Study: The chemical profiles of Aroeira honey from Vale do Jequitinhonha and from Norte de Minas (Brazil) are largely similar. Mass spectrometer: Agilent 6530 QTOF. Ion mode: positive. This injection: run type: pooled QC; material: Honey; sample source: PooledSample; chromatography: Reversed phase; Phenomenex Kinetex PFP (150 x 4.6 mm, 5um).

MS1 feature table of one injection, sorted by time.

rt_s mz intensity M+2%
164 205.031 1.8e3 -
164 129.070 1.5e3 -
164 284.995 1.5e3 -
164 309.009 1.4e3 -
164 723.187 1.3e3 -
164 200.125 1.3e3 -
164 463.068 1.3e3 -
164 441.091 1.1e3 -
164 307.011 3.7e3 -
164 158.081 2.8e3 -
164 112.076 2.8e3 -
164 132.102 2.5e3 -
164 370.084 2.1e3 -
164 176.967 2.0e3 -
164 183.048 1.9e3 -
164 121.029 1.6e3 -
164 444.630 1.4e3 -
164 263.122 1.1e3 -
165 136.047 1.7e3 -
165 131.089 1.5e3 -
165 199.059 1.5e3 -
165 272.966 1.4e3 -
165 821.160 1.4e3 -
165 183.025 1.4e3 -
165 435.020 1.2e3 -
165 277.051 4.1e3 -
165 198.969 4.0e3 -
165 234.990 3.7e3 -
165 207.030 1.8e3 -
165 243.016 1.8e3 -
165 200.546 1.6e3 -
165 201.044 1.5e3 -
165 101.024 1.4e3 -
165 156.958 1.3e3 -
165 298.111 1.2e3 -
165 284.998 1.2e3 -
166 169.008 4.5e3 -
166 187.018 4.4e3 -
166 114.948 3.8e3 -
166 146.023 3.2e3 -
166 291.040 3.1e3 -
166 152.986 2.9e3 -
166 295.011 2.0e3 -
166 101.008 1.8e3 -
166 322.121 1.8e3 -
166 387.093 1.7e3 -
166 211.018 1.6e3 -
166 309.014 1.3e3 -
166 224.986 1.1e3 -
166 159.024 2.0e3 -
166 129.016 1.7e3 -
166 279.044 1.4e3 -
166 206.977 1.2e3 -
166 252.955 1.1e3 -
167 203.095 2.2e3 -
167 265.024 2.1e3 -
167 241.031 1.8e3 -
167 351.069 1.1e3 -
167 248.112 1.8e3 -
167 215.111 1.6e3 -
167 311.142 1.3e3 -
167 182.966 1.1e3 -
168 182.996 4.0e3 -
168 161.027 2.7e3 -
168 170.033 2.3e3 -
168 597.110 2.2e3 -
168 137.016 1.9e3 -
168 204.979 1.8e3 -
168 223.063 1.3e3 -
168 313.050 1.3e3 -
168 249.031 3.3e3 -
168 286.092 3.0e3 -
168 366.165 2.8e3 -
168 167.023 2.6e3 -
168 280.093 2.4e3 -
168 495.019 2.3e3 -
168 131.017 1.5e3 -
168 150.111 1.4e3 -
168 112.996 1.3e3 -
168 231.018 1.3e3 -
168 136.989 1.1e3 -
169 125.021 4.5e3 -
169 185.039 4.3e3 -
169 321.051 2.7e3 -
169 133.050 2.5e3 -
169 325.022 1.8e3 -
169 337.108 1.7e3 -
169 157.049 1.4e3 -
169 144.022 1.4e3 -
169 297.075 1.2e3 -
169 266.073 1.2e3 -
169 608.191 1.2e3 -
169 415.103 4.2e3 -
169 230.055 3.8e3 -
169 295.063 3.0e3 -
169 173.029 2.9e3 -
169 382.147 2.0e3 -
169 247.080 1.7e3 -
169 417.048 1.7e3 -
169 293.073 1.3e3 -
169 266.992 1.1e3 -
169 198.053 1.1e3 -
170 307.061 4.4e3 -
170 265.001 2.9e3 -
170 128.986 2.7e3 -
170 465.067 2.2e3 -
170 310.146 2.2e3 -
170 176.034 1.8e3 -
170 204.086 1.6e3 -
170 208.102 1.5e3 -
170 190.105 1.5e3 -
170 279.069 1.4e3 -
170 362.974 1.4e3 -
170 288.083 1.4e3 -
170 102.997 1.4e3 -
170 113.024 1.2e3 -
170 217.029 1.2e3 -
170 129.074 1.2e3 -
170 273.026 1.1e3 -
170 106.065 4.0e3 -
170 397.093 3.1e3 -
170 199.018 2.7e3 -
170 337.021 2.4e3 -
170 309.051 2.4e3 -
170 140.986 2.3e3 -
170 122.096 2.3e3 -
170 230.102 2.0e3 -
170 577.153 2.0e3 -
170 445.110 1.9e3 -
170 463.069 1.8e3 -
170 627.119 1.3e3 -
170 273.107 1.2e3 -
171 319.063 4.1e3 -
171 319.146 1.8e3 -
171 579.100 1.6e3 -
171 175.019 1.5e3 -
171 527.069 1.3e3 -
171 174.043 1.1e3 -
171 114.090 1.1e3 -
171 125.071 4.6e3 -
171 390.139 2.5e3 -
171 325.071 1.7e3 -
171 462.161 1.6e3 -
171 337.160 1.5e3 -
171 140.024 1.5e3 -
171 227.046 1.1e3 -
172 126.948 4.0e3 -
172 280.063 2.7e3 -
172 301.015 2.1e3 -
172 283.040 1.8e3 -
172 152.023 1.8e3 -
172 126.969 1.6e3 -
172 265.047 1.5e3 -
172 481.081 1.4e3 -
172 386.095 1.3e3 -
172 276.143 1.3e3 -
172 243.012 1.2e3 -
172 127.074 1.2e3 -
172 257.058 1.2e3 -
172 190.030 1.2e3 -
172 369.108 1.1e3 -
172 309.008 1.1e3 -
172 145.009 3.6e3 -
172 361.088 3.3e3 -
172 110.048 2.8e3 -
172 542.178 2.7e3 -
172 479.046 2.3e3 -
172 205.058 1.7e3 -
172 264.072 1.6e3 -
172 307.105 1.5e3 -
172 511.157 1.5e3 -
172 179.058 1.4e3 -
172 290.095 1.4e3 -
172 379.032 1.1e3 -
173 411.091 2.3e3 -
173 358.137 1.5e3 -
173 129.012 1.2e3 -
173 124.040 3.3e3 -
173 329.083 2.1e3 -
173 274.089 1.8e3 -
173 192.041 1.3e3 -
173 123.044 1.1e3 -
174 212.055 1.8e3 -
174 279.072 1.5e3 -
174 309.014 1.1e3 -
174 219.018 3.5e3 -
174 422.165 3.2e3 -
174 241.028 2.2e3 -
174 171.023 1.8e3 -
174 253.071 1.6e3 -
174 335.134 1.6e3 -
174 161.059 1.4e3 -
174 200.548 1.3e3 -
175 114.092 2.6e3 -
175 272.966 1.8e3 -
175 183.023 1.6e3 -
175 143.083 1.5e3 -
175 416.166 1.1e3 -
175 124.992 2.8e3 -
175 333.080 2.0e3 -
